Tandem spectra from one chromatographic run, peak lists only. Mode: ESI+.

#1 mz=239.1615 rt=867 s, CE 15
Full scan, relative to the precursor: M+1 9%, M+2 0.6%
96.087(44.1%);105.058(44.1%);113.044(71.1%);126.904(28.9%);129.072(88.5%);139.057(100.0%);142.075(36.5%);155.086(28.9%);157.102(51.9%);179.084(34.6%);183.081(46.1%);193.018(44.2%);207.029(55.8%);209.088(69.2%)

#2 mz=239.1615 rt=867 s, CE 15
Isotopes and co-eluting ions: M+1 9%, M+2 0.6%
84.959(100.0%);107.085(75.5%);152.092(37.6%);160.111(67.9%);181.064(54.7%);189.089(41.5%);192.008(39.6%);193.011(26.4%);196.119(100.0%);209.099(60.4%);212.199(30.2%)

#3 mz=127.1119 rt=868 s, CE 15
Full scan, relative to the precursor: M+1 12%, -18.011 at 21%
55.081(37.5%);60.022(50.0%);63.908(66.3%);63.935(36.2%);65.959(43.8%);82.937(58.7%);91.066(100.0%);96.949(38.7%);101.094(42.5%);105.994(23.8%);115.087(36.3%);118.030(26.2%);123.162(56.2%)

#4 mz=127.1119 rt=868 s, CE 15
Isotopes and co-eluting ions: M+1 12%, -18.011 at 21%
64.887(50.1%);103.340(100.0%);106.159(44.5%)

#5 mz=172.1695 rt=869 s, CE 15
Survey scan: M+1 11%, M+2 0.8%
63.065(68.6%);65.939(53.3%);68.050(68.9%);74.036(64.5%);76.976(62.2%);96.040(46.7%);105.039(100.0%);115.154(70.9%);125.103(42.2%);126.064(42.2%);128.063(60.0%);140.826(88.9%);142.077(51.1%);157.004(33.3%);158.088(33.3%);172.173(31.1%)

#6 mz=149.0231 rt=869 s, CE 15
94.437(93.8%);130.066(100.0%);146.253(93.8%)

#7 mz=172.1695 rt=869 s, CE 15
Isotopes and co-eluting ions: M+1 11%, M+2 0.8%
57.067(63.9%);102.091(100.0%);105.074(84.0%);135.090(50.4%);156.080(94.1%);157.062(67.2%)

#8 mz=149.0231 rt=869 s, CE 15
105.032(21.8%);117.071(100.0%);121.066(21.8%)

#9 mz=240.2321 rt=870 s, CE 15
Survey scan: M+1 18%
78.034(37.3%);100.923(28.4%);101.862(32.3%);104.919(41.2%);119.874(29.4%);150.048(27.4%);156.104(51.0%);157.966(35.3%);158.123(25.5%);163.030(43.0%);171.215(37.3%);179.064(60.8%);193.848(25.4%);211.083(35.3%);213.125(40.2%);218.787(25.5%);225.120(25.5%);240.231(100.0%)

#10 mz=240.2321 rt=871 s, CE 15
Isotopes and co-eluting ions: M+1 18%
97.880(14.5%);109.100(13.5%);117.057(20.1%);151.053(18.4%);157.086(28.1%);171.063(31.9%);183.089(30.0%);192.995(14.5%);196.026(26.1%);202.126(29.9%);208.239(19.3%);211.062(21.3%);219.889(14.5%);226.077(40.6%);240.232(100.0%)

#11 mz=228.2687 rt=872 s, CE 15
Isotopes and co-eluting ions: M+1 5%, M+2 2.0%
77.040(34.7%);107.056(22.1%);130.067(22.9%);130.896(27.6%);141.070(21.3%);148.088(18.9%);154.074(18.9%);157.062(33.9%);165.209(22.9%);179.881(30.0%);189.021(28.4%);192.885(26.0%);197.879(32.3%);204.016(22.9%);217.107(22.9%);223.072(24.5%);228.267(100.0%);228.271(60.7%)

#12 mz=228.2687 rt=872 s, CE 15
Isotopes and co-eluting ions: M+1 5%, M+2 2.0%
151.040(26.2%);166.064(13.7%);171.083(23.0%);192.002(10.0%);193.201(17.5%);197.770(12.5%);212.077(13.7%);228.266(100.0%)

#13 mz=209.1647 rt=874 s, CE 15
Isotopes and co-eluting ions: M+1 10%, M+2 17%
59.981(37.8%);92.920(37.0%);95.125(30.4%);109.078(31.9%);123.070(30.3%);124.070(30.4%);124.093(34.8%);125.106(43.0%);130.893(42.2%);132.152(40.0%);154.936(31.9%);161.971(34.8%);165.138(99.2%);166.146(100.0%);190.144(32.6%);191.157(74.8%);209.162(35.2%);209.168(58.9%)

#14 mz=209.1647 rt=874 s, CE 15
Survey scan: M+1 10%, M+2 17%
81.072(19.9%);91.052(13.6%);106.066(16.0%);109.075(34.3%);120.082(17.7%);125.105(14.9%);136.082(10.5%);139.053(32.6%);149.112(24.3%);151.122(12.7%);152.063(13.8%);153.069(14.4%);165.139(100.0%);166.150(57.5%);176.127(22.1%);191.151(14.4%);199.918(13.8%);209.165(95.1%)

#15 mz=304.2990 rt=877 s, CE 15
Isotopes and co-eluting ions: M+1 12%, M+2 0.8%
60.992(14.1%);83.992(10.0%);128.065(15.5%);130.011(9.7%);147.006(13.8%);161.899(12.8%);177.826(12.8%);181.912(10.7%);181.968(13.5%);194.197(12.4%);212.235(15.2%);215.911(13.8%);227.085(11.0%);229.233(17.3%);267.235(15.9%);272.985(11.0%);297.921(10.0%);304.301(100.0%)

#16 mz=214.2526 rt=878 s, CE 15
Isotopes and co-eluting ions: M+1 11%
101.885(52.9%);111.906(85.7%);116.922(38.6%);117.071(52.9%);118.125(61.4%);122.087(52.9%);123.124(70.0%);127.027(47.2%);133.077(42.9%);144.046(67.2%);149.068(50.0%);154.821(72.9%);170.039(58.6%);171.059(40.0%);174.983(58.6%);184.792(100.0%);202.079(50.0%);211.201(47.2%)

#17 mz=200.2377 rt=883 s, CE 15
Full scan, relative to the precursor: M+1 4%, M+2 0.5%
121.077(44.2%);159.082(62.8%);161.102(100.0%);168.077(34.9%);173.096(48.8%);181.112(41.9%);185.118(44.2%)

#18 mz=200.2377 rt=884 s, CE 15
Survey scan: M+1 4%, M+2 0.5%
79.052(26.1%);95.087(27.5%);105.073(73.7%);115.056(24.8%);141.072(17.5%);143.074(33.5%);155.086(18.8%);171.079(25.0%);200.238(100.0%)

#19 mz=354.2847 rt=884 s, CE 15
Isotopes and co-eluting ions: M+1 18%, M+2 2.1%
94.952(15.9%);98.988(30.5%);103.077(100.0%);128.094(15.5%);158.141(16.4%);177.068(30.0%);197.998(19.6%);214.104(37.7%);222.177(36.4%);252.197(32.7%);254.210(32.3%);255.214(19.6%);256.047(26.8%);306.780(31.4%);328.042(17.7%);336.763(23.2%);338.378(33.6%);344.129(18.2%)

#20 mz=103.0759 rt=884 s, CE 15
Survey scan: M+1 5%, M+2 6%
67.495(38.4%);74.134(100.0%);80.712(43.2%);80.882(57.6%)

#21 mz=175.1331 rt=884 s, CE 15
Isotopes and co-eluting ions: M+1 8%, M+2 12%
68.982(100.0%);95.061(38.6%);145.043(20.5%);146.096(23.7%)

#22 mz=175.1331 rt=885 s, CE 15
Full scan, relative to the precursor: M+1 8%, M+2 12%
101.006(46.5%);110.010(88.4%);116.064(32.6%);117.071(58.2%);132.080(100.0%)

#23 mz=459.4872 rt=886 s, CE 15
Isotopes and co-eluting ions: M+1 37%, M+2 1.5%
65.069(2.1%);91.858(2.7%);131.104(2.5%);151.122(2.1%);151.902(3.3%);162.928(2.6%);217.986(3.2%);230.248(100.0%);231.246(11.2%);231.254(9.6%);290.089(2.0%);341.110(3.2%);355.338(4.3%);357.399(3.1%);391.415(2.9%);397.938(2.9%);437.483(2.1%);449.472(2.2%)

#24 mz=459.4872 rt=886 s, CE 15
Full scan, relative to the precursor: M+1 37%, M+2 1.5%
58.054(1.8%);58.065(2.6%);132.104(1.1%);212.236(4.5%);213.242(2.3%);221.056(2.0%);230.248(100.0%);231.251(16.5%);232.257(2.2%);262.250(2.0%);271.210(1.4%);311.198(1.3%);312.796(1.4%);341.294(1.3%);342.389(1.3%);382.814(1.6%);401.250(1.7%);406.122(1.4%)

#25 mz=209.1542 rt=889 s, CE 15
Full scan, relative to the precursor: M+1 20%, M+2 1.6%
58.057(43.8%);65.096(39.3%);91.057(41.6%);91.890(41.6%);105.884(73.1%);107.121(43.8%);112.859(31.5%);116.124(58.5%);119.066(30.3%);141.937(28.1%);147.068(43.8%);149.093(30.1%);158.985(31.5%);179.114(67.4%);191.156(32.6%);193.134(38.3%);194.143(47.2%);209.157(100.0%)

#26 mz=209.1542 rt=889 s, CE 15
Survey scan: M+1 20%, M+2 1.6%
60.953(35.5%);105.033(26.6%);119.088(24.9%);123.116(32.9%);125.096(39.3%);126.087(35.5%);130.087(48.1%);142.083(76.0%);143.084(34.2%);147.117(24.1%);165.071(40.5%);172.022(51.9%);179.111(34.5%);179.117(61.1%);188.057(29.1%);193.132(74.7%);194.143(100.0%);195.138(50.6%)

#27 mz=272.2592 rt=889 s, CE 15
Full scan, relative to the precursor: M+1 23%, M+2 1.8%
64.050(44.8%);76.033(40.2%);95.856(36.8%);104.070(100.0%);111.862(40.2%);125.083(33.3%);125.867(34.5%);127.056(44.8%);130.926(60.9%);141.148(41.4%);143.086(48.3%);162.094(33.3%);169.096(36.8%);224.090(33.3%);229.100(32.2%);230.169(34.5%);231.212(54.0%);272.262(59.9%)

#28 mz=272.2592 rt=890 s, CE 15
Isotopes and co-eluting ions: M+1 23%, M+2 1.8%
62.031(15.2%);64.046(23.3%);88.932(16.7%);89.038(16.6%);104.072(15.6%);120.083(11.6%);126.973(37.0%);160.090(18.1%);162.091(20.3%);162.930(15.2%);171.101(15.9%);172.085(11.6%);177.075(18.7%);185.106(16.7%);189.075(13.0%);204.138(21.7%);240.230(15.9%);272.256(100.0%)

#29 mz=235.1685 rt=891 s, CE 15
71.089(62.3%);80.071(61.3%);94.895(77.3%);110.906(88.0%);125.847(49.3%);136.087(41.3%);141.815(60.0%);145.895(56.0%);148.987(100.0%);179.099(46.3%);179.105(79.1%);179.113(68.0%);201.797(44.0%);203.091(44.0%);207.062(45.3%);223.790(88.0%);229.162(40.0%);232.079(54.7%)

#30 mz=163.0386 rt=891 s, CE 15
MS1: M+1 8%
78.042(65.3%);105.035(100.0%);128.056(60.8%);163.042(51.0%)

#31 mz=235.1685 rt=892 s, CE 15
94.066(34.1%);110.064(38.0%);113.043(27.1%);118.079(50.4%);123.043(20.9%);123.068(60.4%);125.051(37.2%);127.056(13.8%);128.062(21.7%);135.045(15.5%);135.081(25.6%);150.095(15.5%);151.024(27.9%);179.099(14.7%);179.111(14.7%);194.073(31.0%);222.100(19.4%);235.169(100.0%)

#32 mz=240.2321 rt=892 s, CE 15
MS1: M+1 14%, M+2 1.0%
57.023(3.3%);57.071(2.4%);83.085(3.0%);89.038(2.8%);95.087(4.1%);107.062(2.0%);119.011(2.8%);119.894(2.9%);123.119(1.8%);163.950(2.4%);172.915(2.1%);186.134(2.0%);192.100(2.1%);193.179(2.4%);214.180(2.8%);218.748(2.3%);236.730(2.7%);240.233(100.0%)

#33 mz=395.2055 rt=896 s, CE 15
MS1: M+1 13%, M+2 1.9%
108.057(100.0%);134.098(45.7%);137.086(45.7%);155.027(80.4%);158.908(58.7%);160.132(67.4%);171.049(50.0%);226.251(47.8%);249.107(56.5%);258.121(84.8%);296.291(63.0%);299.186(58.7%);302.729(45.7%);314.290(63.0%);335.220(56.5%);356.325(52.2%);378.220(50.0%);384.884(69.6%)

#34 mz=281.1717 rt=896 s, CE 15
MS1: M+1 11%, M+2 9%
70.980(37.7%);129.089(37.7%);145.063(50.8%);150.956(33.8%);161.133(83.6%);188.074(42.6%);209.228(34.4%);213.036(41.0%);221.092(59.0%);231.126(54.1%);239.160(41.0%);240.226(45.4%);250.044(91.8%);251.004(45.9%);251.048(42.6%);255.050(100.0%);257.146(73.8%);264.274(45.9%)

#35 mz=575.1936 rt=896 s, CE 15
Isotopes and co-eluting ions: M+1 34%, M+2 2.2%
91.054(20.1%);119.086(74.9%);187.012(22.1%);215.049(100.0%);279.085(25.0%);333.127(28.4%);339.035(25.9%);393.139(19.7%);393.146(51.6%);433.180(27.2%);439.110(21.5%);457.113(21.5%);482.045(16.1%);511.220(31.1%);511.229(16.1%);557.177(22.0%);557.188(15.9%);575.195(65.5%)

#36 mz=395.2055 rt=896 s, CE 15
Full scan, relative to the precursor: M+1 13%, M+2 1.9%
81.071(57.4%);119.088(83.3%);127.056(48.1%);181.073(36.5%);202.079(38.9%);203.132(44.4%);225.106(35.2%);225.117(48.1%);226.048(83.3%);248.098(50.0%);257.717(35.2%);261.112(51.9%);279.148(57.4%);296.294(100.0%);339.185(40.7%);377.727(61.1%);383.997(59.3%);385.047(37.0%)

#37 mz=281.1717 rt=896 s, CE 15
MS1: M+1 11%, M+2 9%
67.055(22.7%);105.071(36.4%);120.069(56.1%);134.025(40.9%);151.063(30.3%);153.060(22.7%);155.087(47.0%);164.070(28.8%);164.153(31.8%);169.075(45.5%);173.098(25.8%);185.175(24.2%);193.158(31.8%);202.053(36.4%);205.161(100.0%);210.100(62.1%);222.113(63.6%);223.149(50.0%)

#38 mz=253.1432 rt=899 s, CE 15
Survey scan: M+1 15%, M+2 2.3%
125.096(29.6%);128.063(26.8%);131.024(21.1%);138.985(47.9%);142.969(42.3%);165.074(36.6%);167.088(29.6%);171.049(33.8%);184.085(22.5%);194.113(28.2%);197.102(50.7%);203.237(100.0%);222.102(31.0%);223.056(43.7%);239.093(38.0%);239.796(23.9%);240.123(40.8%);241.029(32.4%)

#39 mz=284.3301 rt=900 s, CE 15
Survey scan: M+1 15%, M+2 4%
58.065(19.8%);61.901(13.3%);103.952(17.9%);104.007(18.4%);128.121(18.4%);131.088(14.7%);142.946(16.6%);149.975(12.9%);154.095(18.4%);173.116(15.2%);199.880(20.7%);213.222(15.2%);213.252(17.0%);227.985(13.8%);264.066(25.8%);266.793(17.0%);282.111(35.0%);284.332(100.0%)

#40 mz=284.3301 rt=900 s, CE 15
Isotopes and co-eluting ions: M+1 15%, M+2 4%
60.081(7.0%);79.055(4.8%);105.035(5.3%);109.066(5.1%);153.071(5.1%);175.019(9.9%);176.130(7.5%);177.122(7.3%);186.136(8.1%);198.041(6.2%);218.044(6.2%);228.026(5.1%);240.236(5.1%);241.240(5.1%);246.977(5.3%);248.099(5.1%);253.073(5.5%);284.331(100.0%)

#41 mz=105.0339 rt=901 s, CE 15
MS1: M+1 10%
52.907(95.8%);67.932(62.5%);88.935(100.0%);90.932(62.5%)

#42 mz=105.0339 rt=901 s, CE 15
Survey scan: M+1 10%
80.791(52.6%);83.561(65.7%);95.937(65.3%);96.185(60.0%);96.250(100.0%);101.753(93.3%)

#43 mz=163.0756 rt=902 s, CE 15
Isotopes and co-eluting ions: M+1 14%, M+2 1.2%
51.023(13.3%);77.040(100.0%);78.037(11.4%);79.043(10.6%);97.085(7.8%);105.034(38.3%);105.970(7.3%);106.037(7.8%);125.876(9.8%);130.081(27.0%);135.045(7.8%);163.078(7.8%)

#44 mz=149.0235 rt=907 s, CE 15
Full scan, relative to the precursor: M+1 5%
68.073(88.7%);70.105(43.1%);77.037(72.6%);93.035(41.9%);145.884(100.0%);149.022(24.2%)

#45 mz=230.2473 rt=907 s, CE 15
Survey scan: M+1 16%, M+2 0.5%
91.054(62.9%);107.060(37.0%);120.091(44.4%);145.087(94.4%);149.107(64.8%);159.101(100.0%);167.059(40.7%);170.997(33.3%);173.050(29.6%);177.095(51.9%);195.080(59.3%);202.008(27.8%);212.236(72.1%);212.242(15.1%)

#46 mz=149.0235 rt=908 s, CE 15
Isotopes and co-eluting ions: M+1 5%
70.170(31.1%);81.098(100.0%);84.422(42.2%);88.850(66.6%);131.063(40.0%);146.989(31.1%)

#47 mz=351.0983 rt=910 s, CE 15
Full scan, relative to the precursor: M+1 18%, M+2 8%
107.087(24.2%);109.892(40.3%);115.093(67.6%);135.080(35.5%);143.089(67.7%);155.087(43.6%);171.118(100.0%);197.098(37.1%);208.172(27.4%);213.118(33.9%);221.203(54.8%);249.116(24.2%);252.197(82.3%);294.338(29.0%);301.138(59.7%);316.394(24.2%)

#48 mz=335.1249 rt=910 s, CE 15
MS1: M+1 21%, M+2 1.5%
91.054(20.0%);93.071(12.6%);110.060(4.9%);161.094(11.4%);215.129(4.3%);218.155(6.2%);221.121(19.4%);261.190(7.4%);263.079(5.9%);312.381(4.3%);321.147(21.6%);335.123(100.0%)

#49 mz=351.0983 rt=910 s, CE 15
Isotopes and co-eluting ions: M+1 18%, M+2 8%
87.065(100.0%);114.091(36.4%);116.096(40.9%);119.090(37.9%);133.107(39.4%);136.879(84.9%);152.064(47.0%);168.013(39.4%);171.127(72.7%);177.162(68.2%);181.159(43.9%);185.095(31.7%);198.094(28.8%);206.999(27.3%);238.185(50.0%);253.902(27.3%);280.328(39.4%);324.089(30.3%)

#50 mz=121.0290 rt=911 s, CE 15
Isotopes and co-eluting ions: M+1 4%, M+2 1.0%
69.972(44.4%);71.896(100.0%);91.944(96.5%);96.612(100.0%)

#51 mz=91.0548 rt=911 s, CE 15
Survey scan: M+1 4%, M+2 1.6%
91.052(100.0%);91.055(49.7%)

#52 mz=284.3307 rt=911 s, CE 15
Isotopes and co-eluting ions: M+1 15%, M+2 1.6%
92.063(12.7%);103.053(5.8%);109.103(8.1%);116.074(5.4%);121.065(10.3%);133.061(6.8%);157.106(7.3%);165.070(6.3%);171.024(8.3%);184.108(9.8%);212.031(7.3%);213.036(5.9%);224.121(6.3%);239.130(7.6%);241.067(10.3%);241.098(5.6%);243.087(5.9%);284.333(100.0%)

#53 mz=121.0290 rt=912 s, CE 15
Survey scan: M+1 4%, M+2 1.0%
81.053(100.0%);121.026(58.9%)

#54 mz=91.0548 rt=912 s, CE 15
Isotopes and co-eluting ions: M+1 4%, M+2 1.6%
62.267(100.0%)

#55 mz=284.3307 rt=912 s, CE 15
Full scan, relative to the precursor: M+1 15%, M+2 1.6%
70.064(3.3%);71.052(3.6%);77.037(3.6%);109.007(4.8%);114.086(3.9%);115.972(6.5%);127.057(3.0%);171.118(6.1%);183.081(6.6%);184.031(4.3%);193.104(3.6%);212.084(4.0%);227.204(3.0%);228.028(5.3%);241.067(5.3%);253.063(4.4%);271.143(4.2%);284.330(100.0%)

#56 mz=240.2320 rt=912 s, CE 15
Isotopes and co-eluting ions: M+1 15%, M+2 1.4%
69.955(10.4%);117.068(25.7%);120.999(27.9%);128.062(11.5%);179.079(12.6%);186.093(19.7%);240.233(100.0%)

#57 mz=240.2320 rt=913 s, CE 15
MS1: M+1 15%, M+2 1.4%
81.070(2.9%);109.099(3.8%);123.119(6.2%);141.068(4.3%);143.087(4.8%);145.066(3.1%);166.156(4.5%);174.078(2.8%);183.121(2.6%);195.102(3.8%);199.099(10.7%);223.111(4.2%);230.007(6.4%);230.974(7.6%);240.231(100.0%)

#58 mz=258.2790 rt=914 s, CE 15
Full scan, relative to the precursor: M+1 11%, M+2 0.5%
81.070(34.3%);95.087(35.7%);121.103(27.1%);133.100(30.0%);151.140(22.9%);158.099(34.3%);167.997(25.7%);172.134(27.1%);185.129(24.3%);187.082(32.9%);195.125(45.7%);203.143(30.0%);209.064(100.0%);231.157(28.6%);245.145(65.7%);245.166(35.7%);258.276(95.4%);258.282(63.1%)

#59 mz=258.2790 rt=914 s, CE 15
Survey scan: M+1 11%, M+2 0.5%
101.035(29.4%);117.062(32.3%);117.073(72.1%);138.009(98.5%);140.059(25.0%);141.070(41.1%);153.072(27.6%);159.117(44.1%);173.085(100.0%);175.073(29.4%);184.111(30.9%);187.108(33.8%);191.107(57.4%);193.976(47.1%);211.107(32.3%);240.119(26.5%);240.271(64.7%);258.275(33.8%)

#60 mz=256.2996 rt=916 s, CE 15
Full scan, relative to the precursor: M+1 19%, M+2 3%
70.031(17.7%);80.082(12.5%);85.100(17.7%);108.961(11.1%);115.054(11.1%);118.980(23.3%);152.062(10.8%);154.102(20.5%);158.962(10.1%);160.972(12.8%);199.185(19.8%);201.946(13.5%);212.784(12.8%);220.053(11.5%);233.219(19.4%);241.726(13.9%);243.065(12.2%);256.298(100.0%)

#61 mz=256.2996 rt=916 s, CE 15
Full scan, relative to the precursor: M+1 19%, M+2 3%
164.990(33.6%);167.077(20.5%);167.085(27.1%);168.086(25.2%);171.118(35.0%);181.096(32.2%);185.075(23.8%);187.147(22.4%);188.982(26.6%);216.100(33.6%);222.089(36.4%);256.302(100.0%)

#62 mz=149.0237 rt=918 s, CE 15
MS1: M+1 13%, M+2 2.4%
70.891(38.5%);72.927(74.5%);79.888(75.0%);81.998(37.5%);96.875(98.1%);106.850(38.5%);110.066(42.3%);112.919(41.6%);113.864(57.5%);114.989(78.9%);121.029(46.1%);127.057(42.3%);129.174(36.5%);132.101(36.5%);137.010(44.2%);137.183(44.2%);139.990(36.5%);146.182(100.0%)

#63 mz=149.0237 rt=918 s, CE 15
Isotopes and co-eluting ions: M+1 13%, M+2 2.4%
62.919(54.9%);93.034(100.0%);105.035(38.9%);121.025(33.5%);121.031(86.1%);131.021(31.4%);132.101(62.7%);149.023(66.7%)

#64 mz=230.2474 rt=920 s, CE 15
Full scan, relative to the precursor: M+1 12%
83.086(67.4%);109.006(91.4%);117.072(80.0%);124.974(42.8%);133.103(51.3%);149.130(71.4%);154.076(65.7%);156.078(42.8%);163.075(62.8%);168.982(42.8%);188.149(100.0%);201.124(59.4%)

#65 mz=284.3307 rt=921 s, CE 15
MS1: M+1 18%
52.023(7.6%);56.958(13.6%);63.057(10.6%);105.032(7.2%);119.071(8.1%);134.947(6.7%);149.189(7.2%);163.081(9.9%);168.143(7.2%);168.915(10.4%);183.021(7.6%);190.087(8.4%);192.112(15.3%);204.103(10.4%);218.165(9.3%);231.286(6.6%);272.964(7.6%);284.330(100.0%)

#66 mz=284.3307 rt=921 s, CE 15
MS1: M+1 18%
105.034(6.6%);149.129(10.8%);164.151(5.6%);176.842(6.0%);185.037(5.6%);197.044(5.6%);211.038(4.3%);211.056(6.3%);226.086(6.9%);226.213(4.6%);228.058(4.9%);229.029(6.5%);240.238(6.2%);242.075(5.6%);252.195(6.8%);257.065(5.6%);269.910(4.3%);284.331(100.0%)

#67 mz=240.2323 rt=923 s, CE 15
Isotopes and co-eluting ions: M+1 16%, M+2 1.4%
55.053(13.4%);81.070(10.4%);84.093(7.5%);95.089(7.0%);111.089(8.9%);122.073(8.1%);143.089(9.0%);151.112(9.0%);152.060(9.3%);154.089(8.1%);156.085(6.9%);168.089(7.2%);169.102(8.1%);182.104(16.1%);197.099(11.0%);207.036(12.2%);228.171(11.0%);240.231(100.0%)

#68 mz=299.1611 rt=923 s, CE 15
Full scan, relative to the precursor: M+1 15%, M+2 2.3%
118.078(13.1%);143.083(17.7%);148.091(8.1%);157.086(8.5%);171.085(15.5%);183.173(11.3%);191.143(8.1%);194.113(9.9%);207.174(9.9%);237.189(8.1%);240.199(10.6%);240.230(100.0%);240.235(92.3%);241.233(20.0%);268.032(8.1%);269.038(15.9%);284.054(8.1%);285.068(13.4%)

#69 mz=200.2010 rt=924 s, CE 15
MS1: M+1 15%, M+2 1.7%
69.070(37.8%);88.079(77.9%);119.087(62.2%);127.057(67.6%);136.053(51.4%);146.101(40.6%);158.181(83.8%);160.072(86.5%);164.081(44.9%);169.078(100.0%);200.198(100.0%);200.205(81.1%)

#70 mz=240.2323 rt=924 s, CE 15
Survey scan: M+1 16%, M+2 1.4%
81.068(41.1%);123.871(42.0%);154.077(70.0%);161.068(32.0%);167.082(39.5%);170.104(38.0%);197.095(32.0%);207.031(40.0%);209.029(100.0%);225.074(54.0%);226.091(62.0%)

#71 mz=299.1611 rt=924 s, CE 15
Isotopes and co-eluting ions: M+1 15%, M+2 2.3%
95.086(22.2%);103.056(19.2%);133.102(6.5%);141.094(6.5%);145.099(7.6%);147.122(16.0%);175.122(12.2%);192.119(8.7%);199.151(7.8%);209.134(8.1%);227.141(6.8%);228.120(6.8%);236.081(8.4%);240.232(100.0%);240.240(31.4%);241.233(18.0%);285.046(7.6%);288.772(11.6%)

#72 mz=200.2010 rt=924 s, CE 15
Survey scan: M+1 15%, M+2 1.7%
117.069(100.0%);146.072(59.0%);173.061(69.9%);183.068(93.9%);195.888(48.0%)

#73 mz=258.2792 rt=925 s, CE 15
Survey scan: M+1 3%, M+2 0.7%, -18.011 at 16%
101.976(78.2%);111.147(48.3%);134.036(100.0%);142.076(45.9%);144.988(61.6%);150.936(45.9%);157.092(45.9%);161.136(51.4%);167.023(72.9%);168.089(48.6%);171.100(100.0%);182.083(62.2%);192.983(48.6%);213.093(59.4%);240.268(91.8%);244.122(86.5%);254.235(59.4%);255.264(83.8%)

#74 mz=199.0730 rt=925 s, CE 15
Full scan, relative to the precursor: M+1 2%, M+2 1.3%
129.067(64.3%);142.078(57.1%);157.007(100.0%);188.632(57.1%)

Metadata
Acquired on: Waters SYNAPT G2-S
